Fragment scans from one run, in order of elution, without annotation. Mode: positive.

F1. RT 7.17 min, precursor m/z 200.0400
102.046	22
114.047	42
115.057	16
128.050	8
129.058	100
129.067	23
130.058	10
140.050	33
141.058	37
144.078	14
154.073	8
156.046	7
157.053	38
157.088	7
169.050	35
169.059	12
170.056	9
170.107	14
174.044	9
184.118	15
185.054	25
185.112	7

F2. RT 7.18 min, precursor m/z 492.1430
160.075	14
171.025	3
209.044	10
210.056	4
252.070	13
266.082	4
301.099	4
305.269	3
370.087	10
370.099	6
371.090	5
376.135	6
432.164	3
461.149	100
462.151	27

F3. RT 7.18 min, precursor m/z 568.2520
87.051	4
89.063	5
103.040	35
104.117	8
131.069	8
131.075	8
133.088	5
135.075	5
135.081	14
160.079	17
175.105	4
299.129	100
300.121	6
300.134	12
313.138	11
330.101	5
408.201	11
408.217	4
409.157	8
409.182	5
439.154	5
533.318	5

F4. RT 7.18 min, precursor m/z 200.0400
103.057	14
114.045	17
114.052	25
115.055	53
119.083	11
128.046	13
128.054	25
129.060	100
130.063	17
130.070	15
130.078	9
140.048	42
141.059	42
142.037	15
142.084	10
143.078	13
156.049	12
157.056	49
157.093	11
171.117	12
174.047	9
185.117	12

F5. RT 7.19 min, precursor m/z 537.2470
89.060	11
121.035	3
133.089	9
135.081	5
136.063	4
207.072	3
211.103	3
228.048	4
229.048	3
254.087	5
290.164	5
299.130	100
300.133	16
305.132	3
334.130	3
435.194	3
455.158	4
463.179	4
519.333	3
520.238	3
532.357	4
537.239	7

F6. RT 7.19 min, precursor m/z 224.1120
97.969	8
101.948	4
101.957	5
141.973	5
167.075	3
194.098	15
195.104	6
208.112	20
209.121	100
210.119	11

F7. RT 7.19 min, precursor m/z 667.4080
208.075	48
241.032	47
246.152	71
269.181	54
303.068	42
335.153	53
346.093	53
348.104	49
372.763	58
379.227	48
384.097	51
396.681	67
435.662	59
454.282	66
492.278	63
510.289	71
510.404	47
535.356	43
583.258	61
636.208	100
645.380	48
650.432	49

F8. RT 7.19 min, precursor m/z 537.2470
89.058	5
89.064	4
103.065	3
130.069	5
133.092	16
135.084	6
145.056	5
175.038	4
205.086	3
207.070	5
221.132	4
273.156	3
299.132	100
300.124	5
300.137	11
377.172	4
378.154	4
409.207	3
464.726	11
503.181	4
507.151	3

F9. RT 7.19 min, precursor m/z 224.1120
97.968	6
97.976	5
101.949	4
194.096	14
195.108	12
208.112	23
209.120	100
210.124	10
211.100	5
222.127	6
224.110	4

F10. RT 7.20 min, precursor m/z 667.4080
160.075	100
227.126	26
241.167	26
284.118	28
284.127	31
351.687	35
372.183	40
379.243	27
380.134	33
405.280	30
451.077	66
453.225	26
458.200	30
470.186	35
495.740	34
521.589	40
521.728	28
530.741	27
557.238	33
614.801	31
637.202	56
637.297	47

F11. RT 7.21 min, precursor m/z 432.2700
136.062	100
136.070	20
214.133	4
219.182	4
373.217	3
414.288	4
432.266	5

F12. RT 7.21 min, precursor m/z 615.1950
160.078	6
218.149	3
284.064	5
285.061	8
315.082	11
343.070	7
405.124	6
405.150	5
451.283	3
475.176	3
539.154	4
553.174	100
554.180	30
584.186	17
584.209	20
585.199	14

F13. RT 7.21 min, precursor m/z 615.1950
285.066	5
343.074	6
510.169	3
553.175	100
554.182	35
559.912	3
584.192	21
585.191	9

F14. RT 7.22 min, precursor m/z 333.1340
160.130	5
172.076	100
173.080	10
201.163	7
229.159	6
244.103	6
258.112	4
259.091	5
260.122	6
260.136	5
273.101	4
274.111	6
275.115	12
275.125	5
287.115	4
287.141	4
288.121	29
288.134	14
289.126	12
301.088	6
316.126	5
318.110	4

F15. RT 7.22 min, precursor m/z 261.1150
91.055	24
130.066	71
130.073	96
132.046	38
142.071	61
161.123	57
162.127	45
174.083	32
185.096	29
190.156	25
204.171	26
216.079	100
216.090	54
217.082	75
218.099	26
231.200	46
232.098	32
233.114	65
242.082	41
243.095	55
245.106	47
246.221	25

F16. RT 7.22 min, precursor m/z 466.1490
117.058	6
128.051	3
130.067	6
145.051	25
145.063	10
146.057	5
160.075	100
160.086	27
161.079	6
161.089	8
166.095	3
257.101	3
295.691	3
364.190	4
409.255	4
436.278	3
451.242	4

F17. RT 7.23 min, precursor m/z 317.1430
107.092	25
130.066	27
152.065	24
162.135	32
167.091	31
179.073	32
200.119	31
226.106	29
257.108	42
259.118	34
259.133	100
261.158	34
271.093	34
272.101	34
272.195	28
275.175	24
276.034	36
276.178	37
277.211	43
299.257	28
299.268	50
300.269	23

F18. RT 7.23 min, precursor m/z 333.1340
105.076	11
107.090	9
130.035	14
172.076	100
173.079	18
196.168	5
201.165	12
203.176	6
218.112	7
219.103	8
229.167	6
231.184	5
244.103	8
258.112	7
259.138	12
273.105	10
275.158	19
277.083	7
288.120	21
289.131	6
293.174	14
305.107	6

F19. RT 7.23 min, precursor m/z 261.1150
115.051	10
130.061	12
130.069	16
131.070	13
132.045	100
135.099	10
178.966	12
189.146	11
204.081	16
204.176	12
216.082	66
217.085	13
218.090	22
218.194	20
219.107	19
231.088	12
232.110	12
232.122	10
233.106	51
243.085	35
243.096	33
244.098	16

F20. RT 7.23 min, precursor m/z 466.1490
117.061	5
128.054	4
130.060	6
130.066	6
130.072	3
145.053	24
160.077	100
161.081	13
219.098	4
230.080	4
232.120	6
235.124	4
241.135	4
246.152	5
289.132	4
289.698	4
306.133	3
323.227	4
335.182	3
342.679	6
435.254	4
443.307	3

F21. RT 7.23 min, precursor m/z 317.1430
91.058	22
116.064	32
130.065	30
146.071	31
179.073	25
201.128	22
230.027	32
233.128	24
245.079	22
249.059	21
256.107	28
256.135	21
257.107	22
259.121	31
259.132	100
271.092	46
271.236	33
276.170	35
300.223	23
300.267	34
300.281	45
302.138	23

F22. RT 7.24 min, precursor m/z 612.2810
87.048	6
103.034	4
103.042	11
131.065	5
131.073	3
133.085	5
135.079	7
135.085	3
147.066	6
160.070	6
160.082	9
175.096	8
175.112	5
177.109	4
267.112	4
299.130	100
314.148	3
343.154	5
378.239	5
463.253	5
582.215	3
612.276	8

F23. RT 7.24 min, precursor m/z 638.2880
117.057	23
121.048	30
155.075	60
160.072	22
171.041	28
182.104	26
229.055	22
241.108	29
266.066	28
310.239	23
318.156	36
363.170	34
382.163	23
440.415	64
446.785	25
538.902	32
577.243	30
577.277	22
580.237	25
583.210	35
597.332	26
638.287	100

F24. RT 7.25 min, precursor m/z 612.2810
87.045	4
103.038	9
119.070	5
123.089	6
128.051	5
131.071	4
135.087	6
136.084	5
147.072	6
160.075	6
160.084	8
175.092	3
241.124	4
267.120	4
299.129	100
300.136	9
343.152	7
505.187	3
558.239	3
582.883	3
594.927	7
603.720	5

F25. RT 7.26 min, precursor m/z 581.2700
89.061	9
104.115	9
105.075	5
121.074	5
133.083	10
133.090	25
135.081	10
160.077	24
184.080	5
248.131	7
255.137	5
268.102	7
299.128	100
300.129	13
305.135	7
343.148	6
359.716	5
422.183	15
422.193	7
444.198	6
462.814	5
507.255	4

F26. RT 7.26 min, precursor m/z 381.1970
81.077	46
109.101	50
112.113	67
157.070	35
167.071	36
179.145	41
182.100	34
195.101	47
210.140	52
217.090	41
223.153	41
233.113	42
233.119	100
235.124	90
236.108	47
237.133	40
293.138	41
294.181	35
312.163	36
336.204	36
363.215	38
381.203	42

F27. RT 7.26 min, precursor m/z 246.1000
81.075	12
91.060	13
93.072	10
97.035	13
121.091	13
124.082	10
124.092	9
133.101	14
173.089	11
187.120	12
189.088	15
191.081	10
216.078	30
216.086	100
216.099	26
217.089	20
217.102	24
219.089	11
219.100	31
230.098	15
231.100	34
231.113	80

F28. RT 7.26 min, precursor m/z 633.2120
145.083	37
160.074	45
160.082	31
184.086	44
191.146	31
256.170	33
297.107	43
366.117	37
411.126	73
420.733	25
426.083	31
428.110	26
428.123	58
469.102	43
469.129	27
500.121	45
501.254	41
510.257	79
553.305	53
569.275	42
603.181	100
633.204	57

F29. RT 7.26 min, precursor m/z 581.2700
89.060	7
133.086	13
135.083	10
135.093	3
143.080	3
160.078	8
211.127	3
235.155	3
299.129	100
300.133	10
323.197	3
327.121	3
377.178	3
380.323	4
386.109	3
408.180	3
422.184	14
435.235	3
444.702	5
507.258	10
554.313	3
581.275	15

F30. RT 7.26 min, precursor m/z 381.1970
93.078	47
137.095	51
152.145	85
156.084	30
162.119	29
188.076	30
201.011	37
213.172	39
225.060	31
233.113	61
234.197	50
235.178	41
240.192	62
262.183	50
277.162	44
278.086	35
295.164	36
298.263	68
311.109	34
335.223	100
341.193	45
361.939	36

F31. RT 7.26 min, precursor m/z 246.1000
71.087	8
76.022	10
96.048	7
105.069	12
105.077	10
106.086	11
123.048	8
124.092	9
137.179	8
147.082	10
159.010	12
177.062	16
179.084	9
190.066	9
204.083	8
216.085	100
217.082	8
219.092	8
230.108	20
231.098	24
231.112	94
232.115	23

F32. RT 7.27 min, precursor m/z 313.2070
67.056	10
81.066	9
81.071	17
91.058	7
95.080	19
95.087	100
105.073	9
109.104	52
119.084	11
123.081	7
130.068	7
132.096	6
142.073	15
175.149	12
186.221	9
197.127	8
232.098	12
255.090	7
255.104	9
285.113	8
296.237	11
296.254	8

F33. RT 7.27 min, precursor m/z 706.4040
133.088	43
160.076	49
235.179	42
274.161	41
310.173	36
336.158	33
365.176	34
414.196	31
452.175	48
455.230	100
515.179	34
549.698	31
556.192	36
607.771	30
610.248	42
624.792	32
633.468	38
646.299	44
662.285	55
670.881	30
675.291	64
698.271	33

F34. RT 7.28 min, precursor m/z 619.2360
130.065	32
137.096	35
160.077	31
207.062	34
215.072	38
225.129	40
259.102	35
295.230	38
308.052	42
409.142	32
426.161	43
428.158	42
460.222	38
460.249	34
468.194	55
489.205	35
526.294	100
540.168	40
570.300	36
576.391	36
601.283	50
604.908	34

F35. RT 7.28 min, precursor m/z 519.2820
130.070	26
147.125	17
160.077	24
161.099	13
198.048	14
199.190	16
205.094	18
270.113	39
332.161	14
343.232	14
359.159	19
360.103	13
370.193	20
389.153	16
414.178	14
447.295	68
448.282	13
460.739	18
461.141	26
502.213	15
502.322	30
519.282	100

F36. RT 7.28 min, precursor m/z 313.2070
72.087	26
81.076	37
91.054	38
95.080	48
95.086	83
96.088	25
105.068	58
109.096	22
109.103	76
134.062	26
139.008	21
151.038	21
161.135	30
165.103	29
170.106	24
174.144	42
200.125	38
223.127	22
231.120	21
243.098	33
264.155	21
296.242	100

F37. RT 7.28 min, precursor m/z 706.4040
117.096	7
132.083	8
160.075	15
160.081	15
274.153	6
296.005	7
300.087	8
371.198	9
410.214	7
456.226	11
488.177	6
511.900	8
516.201	8
517.955	11
544.853	17
572.228	10
595.187	7
667.301	9
676.265	7
676.837	9
689.408	8
706.411	100

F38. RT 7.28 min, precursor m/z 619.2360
121.104	50
153.070	83
153.098	69
160.077	100
161.073	48
162.093	51
175.096	57
265.069	87
406.696	55
437.110	62
458.150	65
476.243	57
478.296	60
529.293	53
540.348	53
542.591	48
558.227	60
560.198	45
572.242	47
587.319	72
601.338	56
603.213	97

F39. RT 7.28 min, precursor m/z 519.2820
116.059	55
135.084	52
144.079	40
160.080	44
184.071	36
187.079	41
207.041	65
265.046	41
279.210	37
315.191	38
324.075	37
360.184	49
373.209	65
374.087	36
374.181	42
438.131	42
447.290	92
447.306	100
461.143	49
461.277	37
487.744	40
502.274	49

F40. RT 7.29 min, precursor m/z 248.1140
109.103	11
124.088	5
135.113	8
153.055	5
172.118	7
176.046	5
176.057	9
177.056	5
191.078	100
205.074	6
205.092	22
206.098	9
218.092	19
218.103	13
220.089	5
232.102	8
232.116	16
233.087	7
233.104	23
233.116	38
233.129	14
234.128	5

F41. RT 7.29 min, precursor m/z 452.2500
104.104	24
104.112	40
105.119	20
135.079	10
160.081	17
161.078	13
180.093	10
181.037	13
184.076	100
200.162	9
210.103	9
213.087	11
233.110	12
234.135	12
258.107	10
260.144	17
261.124	10
266.081	12
392.232	9
421.210	9
435.272	16
452.245	19

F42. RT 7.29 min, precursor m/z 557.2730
114.098	55
117.067	41
125.107	48
130.069	100
131.061	44
160.077	79
200.183	59
203.017	45
221.089	59
241.163	46
255.106	51
258.117	38
300.073	37
353.241	44
397.188	43
398.126	39
401.152	44
406.200	38
436.257	38
526.246	43
542.765	43
550.316	47

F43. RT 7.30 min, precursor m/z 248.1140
92.987	21
93.073	23
128.068	19
135.110	17
187.136	25
190.075	44
191.072	100
191.085	31
191.149	32
204.081	17
205.089	52
206.102	18
218.093	53
218.102	70
230.173	15
231.108	20
232.104	19
232.120	24
233.101	72
233.116	64
233.128	26
248.113	58

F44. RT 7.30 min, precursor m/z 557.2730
132.072	11
160.081	100
213.109	14
228.167	16
257.114	19
271.158	11
279.201	19
284.142	14
303.112	14
329.091	12
329.219	12
346.128	13
346.717	11
349.681	15
415.236	13
495.213	16
514.233	12
526.087	19
539.227	12
540.337	13
548.844	17
557.268	49

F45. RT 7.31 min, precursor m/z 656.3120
103.041	19
103.049	6
131.071	8
133.086	4
147.070	9
160.080	5
175.097	6
235.126	11
273.122	4
299.128	100
300.123	8
300.135	9
310.144	4
313.143	6
343.153	9
343.166	4
387.169	5
431.211	8
445.229	4
528.278	4
536.370	4
656.307	13

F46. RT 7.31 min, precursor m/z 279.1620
173.049	3
201.047	100
202.050	8
250.159	7
265.187	6

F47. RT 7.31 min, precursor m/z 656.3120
87.048	4
103.038	13
103.045	9
131.071	10
131.084	4
135.077	6
147.067	13
160.077	10
175.097	11
191.094	6
191.102	6
219.124	6
235.115	6
265.107	4
299.128	100
300.132	15
326.144	4
343.158	7
419.219	5
453.250	7
534.284	5
656.310	5

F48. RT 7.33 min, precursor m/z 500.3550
109.107	4
114.098	5
115.076	5
117.092	23
138.093	5
145.058	5
152.114	4
160.074	8
175.132	4
186.060	4
215.089	4
233.184	6
239.133	4
247.129	5
262.178	100
262.201	5
286.035	4
337.079	8
482.180	8
482.221	5
483.291	5
484.299	4

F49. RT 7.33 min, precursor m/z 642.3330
89.060	7
133.088	27
135.082	6
177.112	8
299.127	100
300.134	17
343.157	9
625.324	8

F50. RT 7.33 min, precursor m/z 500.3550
59.052	9
113.121	4
117.090	50
117.096	11
132.068	4
138.095	6
147.086	5
152.107	10
160.077	8
161.077	6
175.142	13
212.099	5
233.173	4
233.184	6
241.120	6
262.180	100
286.035	4
289.136	4
337.081	26
378.109	6
418.681	7
500.352	9

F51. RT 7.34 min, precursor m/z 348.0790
115.055	16
130.068	14
140.059	8
142.065	100
143.073	66
144.083	12
145.053	13
151.105	7
158.059	21
158.069	9
160.075	15
170.062	31
172.077	10
173.082	31
173.093	12
190.083	7
190.092	6
196.042	9
196.078	6
214.052	29
288.095	6
289.135	6

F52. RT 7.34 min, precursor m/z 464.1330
160.076	15
256.105	7
257.108	100
258.115	97
259.121	18
274.109	5
289.135	21
380.182	6
424.172	44
433.141	3

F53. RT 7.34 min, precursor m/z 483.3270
117.088	18
117.100	100
145.058	20
147.088	27
152.108	19
173.122	26
181.059	37
209.187	23
218.120	18
261.127	19
267.126	27
339.368	19
388.205	19
394.121	30
396.271	23
401.183	19
401.198	22
432.234	22
440.215	37
453.182	80
466.268	25
483.329	24

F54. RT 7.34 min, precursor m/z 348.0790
115.052	9
130.065	11
142.065	100
143.066	23
143.074	36
143.083	17
144.080	14
158.062	9
158.071	10
159.065	8
170.057	23
173.084	37
173.092	13
174.103	10
180.111	7
190.083	10
198.067	7
198.097	7
208.077	9
214.058	15
289.190	10
291.166	7

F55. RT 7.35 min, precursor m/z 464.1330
130.068	5
145.054	4
160.077	18
232.065	3
256.100	9
257.108	100
258.114	86
258.124	26
259.117	9
259.128	6
289.134	25
290.137	4
339.077	3
364.292	3
424.170	15
424.189	6

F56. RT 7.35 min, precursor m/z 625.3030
86.098	23
89.059	22
97.072	21
160.078	100
184.079	25
204.146	27
275.118	22
299.124	28
299.140	65
306.186	22
398.211	32
413.144	24
448.734	32
453.251	22
494.198	21
524.279	21
548.182	22
565.925	63
584.323	36
593.259	21
595.221	46
603.026	46

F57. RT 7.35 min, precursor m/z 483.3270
59.046	30
59.048	51
117.090	100
145.055	29
160.081	32
169.082	31
175.137	37
206.074	33
226.229	30
257.116	35
275.077	35
275.090	30
294.198	36
332.138	33
360.108	30
368.190	32
376.082	44
416.145	45
441.189	32
444.084	38
453.194	33
483.328	48

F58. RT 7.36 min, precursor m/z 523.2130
117.057	7
128.050	12
145.051	12
160.072	44
160.081	59
161.081	9
215.097	8
217.101	10
245.098	9
256.099	8
256.109	6
257.107	100
258.115	32
287.111	10
288.127	84
289.132	8
293.684	6
319.152	12
322.229	6
482.208	10
505.247	6
523.211	5

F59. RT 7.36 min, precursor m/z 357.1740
114.091	20
135.089	21
141.068	21
147.043	24
160.042	22
214.106	43
223.076	25
231.122	24
236.143	18
271.166	27
271.176	100
274.112	19
281.138	33
299.164	59
300.106	19
301.102	57
307.158	19
310.255	24
317.166	27
317.180	66
326.105	54
340.095	24

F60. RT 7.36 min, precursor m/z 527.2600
116.086	17
120.090	16
145.053	33
157.121	17
160.076	100
183.074	17
206.125	17
265.103	17
270.104	29
295.042	16
299.107	21
324.154	17
357.946	15
367.217	27
375.718	20
396.149	19
456.203	23
466.126	17
481.194	33
498.214	25
510.253	17
510.293	19

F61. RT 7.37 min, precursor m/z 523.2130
145.052	10
160.075	56
161.079	5
178.076	8
256.103	10
257.107	90
257.121	36
258.107	30
259.113	5
271.113	7
273.113	6
287.114	6
287.127	9
288.127	100
289.135	37
307.136	6
319.140	25
344.182	5
351.189	5
361.207	8
364.185	5
506.189	6

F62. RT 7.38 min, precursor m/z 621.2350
144.076	15
160.075	71
160.083	36
198.104	9
223.153	6
265.110	23
276.126	13
324.220	9
353.237	7
421.311	7
426.160	9
429.149	24
430.163	100
431.170	22
443.281	7
469.086	8
521.299	7
522.282	7
537.311	13
559.212	9
559.245	9
604.245	8

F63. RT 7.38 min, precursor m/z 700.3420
99.041	9
103.039	29
103.045	11
111.085	11
160.074	24
160.083	15
232.137	9
299.126	100
299.146	12
300.126	11
300.138	9
313.149	9
343.169	31
349.146	10
377.114	10
416.130	9
431.203	26
550.840	13
627.338	10
629.282	15
635.599	12
700.346	55

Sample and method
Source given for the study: cover crops
Study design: Root exudates of about 19 cover crop species were profiled by untapped LC-MS/MS in data-dependent acquisition mode. Each species has about three replicates, alongside pooled QC and blank samples. The design supports comparing exudate profiles between species.
Preparation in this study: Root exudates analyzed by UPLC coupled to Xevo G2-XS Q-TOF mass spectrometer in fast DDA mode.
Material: root exudate
Data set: CoverCrop RootExudates LCMS/MS DDA
